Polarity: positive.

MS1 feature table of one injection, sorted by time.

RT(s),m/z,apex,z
421,269.643,1.0e4,-
421,782.564,1.0e4,1
421,421.270,8.1e3,1
421,808.581,7.8e3,1
421,588.259,5.3e3,-
421,725.555,4.5e3,1
421,302.615,4.3e3,-
421,443.251,3.4e3,-
421,572.368,3.3e3,-
421,589.174,2.6e3,-
421,605.243,2.5e3,-
421,520.774,2.4e3,-
422,501.297,1.4e4,2
422,461.264,1.1e4,1
422,518.255,7.6e3,1
422,583.266,4.7e3,1
422,377.234,3.5e3,-
422,261.650,3.5e3,-
422,502.294,2.7e3,-
422,310.312,9.2e3,1
422,273.166,4.6e3,-
422,963.638,3.6e3,-
422,482.838,3.3e3,-
422,500.242,4.1e3,-
422,290.140,3.2e3,-
422,514.331,5.4e3,2
422,541.294,4.9e3,2
422,515.356,2.7e3,-
423,531.309,3.5e3,2
423,556.446,2.6e3,-
423,332.133,2.4e3,-
423,526.023,1.4e4,-
423,530.377,1.3e4,-
423,646.277,1.3e4,1
423,546.774,1.1e4,-
423,535.357,5.6e3,2
423,283.175,3.7e3,-
423,283.661,3.3e3,-
423,177.958,3.1e3,-
423,323.639,1.4e4,2
423,592.346,8.6e3,1
423,370.366,7.6e3,1
423,332.627,5.9e3,-
423,554.332,5.7e3,2
423,552.331,5.7e3,2
423,184.073,5.6e3,-
423,315.650,5.5e3,2
423,303.191,5.1e3,2
423,311.163,5.0e3,2
423,630.306,4.6e3,-
423,805.024,3.0e3,2
423,255.942,3.0e3,-
423,585.831,3.0e3,2
423,333.622,2.7e3,2
423,312.161,2.4e3,-
424,626.302,7.9e3,-
424,614.336,7.0e3,-
424,294.188,5.7e3,2
424,632.330,5.5e3,1
424,324.639,2.6e3,-
424,625.313,1.3e4,-
424,258.130,3.3e3,-
424,512.414,2.9e3,1
424,476.282,2.8e3,-
424,475.281,1.3e4,1
424,339.288,1.3e4,1
424,735.418,9.7e3,1
425,468.440,9.9e3,1
425,533.287,7.7e3,-
425,442.389,7.6e3,1
425,355.282,6.6e3,1
425,549.251,4.8e3,-
425,600.402,3.0e3,1
425,383.281,2.5e3,-
425,445.338,2.7e3,-
426,396.383,4.7e3,1
426,429.320,2.9e3,-
427,341.266,8.1e3,1
427,363.311,2.4e3,-
428,385.293,4.8e3,-
428,255.945,4.7e3,-
428,570.471,3.8e3,1
428,367.322,2.7e3,-
428,297.239,5.5e3,1
428,530.322,5.1e3,1
428,412.777,2.5e3,-
429,294.670,1.4e4,-
429,425.266,4.4e3,-
429,232.890,2.5e3,-
429,371.264,2.5e3,-
429,125.085,5.5e3,-
429,634.336,4.3e3,1
430,450.316,5.0e3,1
430,295.172,4.6e3,-
430,669.414,3.0e3,1
430,359.241,2.4e3,-
430,239.966,3.5e3,-
430,399.770,3.1e3,-
431,273.917,3.5e3,-
431,184.003,4.6e3,-
431,472.366,4.0e3,-
431,301.075,3.8e3,-
431,485.111,3.5e3,1
431,627.532,5.6e3,-
431,266.935,2.4e3,-
432,413.265,4.7e3,-
432,526.314,5.7e3,-
432,428.339,4.1e3,-
432,167.986,2.5e3,-
433,359.151,7.9e3,1
433,285.221,5.7e3,-
433,325.203,5.0e3,-
433,258.130,3.2e3,-
433,280.098,2.5e3,-
433,735.416,1.8e4,1
433,294.315,1.7e4,1
433,725.554,7.2e3,1
433,484.251,6.7e3,-
433,312.328,4.9e3,1
433,300.288,4.6e3,-
433,828.553,2.5e3,1
434,782.565,1.6e4,1
434,461.234,1.4e4,1
434,522.248,1.2e4,1
434,808.582,1.2e4,-
434,445.269,9.2e3,1
434,485.303,8.7e3,2
434,448.314,4.6e3,-
434,567.270,4.5e3,1
434,466.832,4.5e3,-
434,261.646,3.9e3,-
434,282.140,3.0e3,-
434,392.289,3.0e3,-
434,551.288,2.8e3,-
434,530.358,8.7e3,1
434,534.304,6.1e3,1
434,502.261,4.4e3,1
434,388.394,8.2e3,1
435,733.402,8.0e3,1
435,273.663,2.9e3,-
435,239.969,2.6e3,-
435,762.600,2.5e3,-
435,510.392,1.6e4,1
435,379.285,2.6e3,-
436,282.281,3.5e3,-
436,217.104,6.6e3,-
436,478.388,4.8e3,-
436,282.277,3.8e3,-
436,445.122,3.2e3,1
436,273.914,2.8e3,-
436,255.942,2.8e3,-
437,790.559,2.4e3,-
438,806.558,3.4e3,1
438,98.961,1.3e4,-
438,751.411,8.8e3,1
438,239.969,2.4e3,-
439,450.291,3.9e3,-
439,399.769,2.9e3,-
439,514.327,3.6e3,-
439,450.298,3.9e3,-
439,457.272,3.5e3,1
440,377.266,4.2e3,-
440,439.236,3.0e3,1
440,337.271,4.4e3,-
440,340.394,6.0e3,-
440,263.237,3.7e3,-
440,497.261,2.7e3,1
441,317.179,8.8e3,1
441,335.150,7.4e3,-
441,733.401,2.5e3,-
441,133.063,4.1e3,-
441,508.437,2.5e3,-
441,442.424,5.0e3,1
441,258.130,2.4e3,-
442,790.559,2.5e3,-
442,326.305,6.7e3,1
442,311.256,3.6e3,1
442,407.260,3.2e3,-
443,229.142,4.5e3,-
443,186.981,3.6e3,-
444,217.104,6.9e3,-
444,437.194,3.9e3,-
444,538.344,3.3e3,-
444,284.910,3.0e3,-
444,305.245,2.5e3,-
444,184.985,8.9e3,-
444,143.959,6.2e3,-
444,145.954,2.8e3,-
444,472.361,4.7e3,-
444,516.388,3.1e3,-
444,735.416,1.1e4,1
444,496.339,4.3e3,-
444,751.398,2.8e3,-
444,575.504,2.4e3,-
445,123.090,3.6e3,-
445,362.242,2.8e3,-
445,337.105,4.1e3,-
445,201.975,3.2e3,-
446,538.382,8.4e3,1
446,258.130,2.4e3,-
